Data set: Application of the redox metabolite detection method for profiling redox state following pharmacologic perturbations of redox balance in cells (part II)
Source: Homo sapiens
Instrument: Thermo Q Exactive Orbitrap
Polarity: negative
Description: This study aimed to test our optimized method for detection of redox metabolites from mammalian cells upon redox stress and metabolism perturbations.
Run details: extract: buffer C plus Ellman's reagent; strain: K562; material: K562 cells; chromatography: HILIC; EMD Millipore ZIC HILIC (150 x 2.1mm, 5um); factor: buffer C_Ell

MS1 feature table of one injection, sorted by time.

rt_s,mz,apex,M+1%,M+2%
443,275.041,3.0e5,15,-
443,370.946,2.4e5,4,18
443,180.060,2.3e5,-,-
443,332.136,1.7e5,6,-
443,360.105,1.3e5,-,-
443,594.212,1.3e5,-,-
443,185.112,1.2e5,-,-
443,292.083,1.1e5,-,-
443,574.002,1.1e5,24,-
443,421.117,9.1e4,27,-
443,371.135,8.2e4,-,-
443,174.041,7.7e4,-,-
443,217.083,7.7e4,-,-
443,138.968,7.1e4,-,-
443,180.056,6.8e4,-,-
443,350.089,6.1e4,-,-
444,405.105,6.4e5,-,-
444,586.180,4.3e5,36,9
444,311.116,1.3e5,-,-
444,580.163,7.5e4,49,-
445,190.094,1.1e6,-,-
445,351.075,7.2e5,17,5
445,168.078,6.7e5,-,-
445,186.087,3.8e5,-,-
445,185.969,2.1e5,-,-
445,350.078,1.6e5,-,-
445,392.061,1.6e5,20,-
445,168.082,1.5e5,-,-
445,227.104,1.5e5,-,-
445,93.035,1.4e5,-,-
445,119.050,1.3e5,-,-
445,264.161,1.3e5,-,-
445,215.020,1.3e5,-,-
445,361.141,1.3e5,21,-
445,344.987,1.2e5,-,-
445,157.087,1.1e5,-,-
445,389.143,1.0e5,-,-
445,342.095,1.0e5,-,-
445,189.091,8.6e4,-,-
445,155.993,8.3e4,-,-
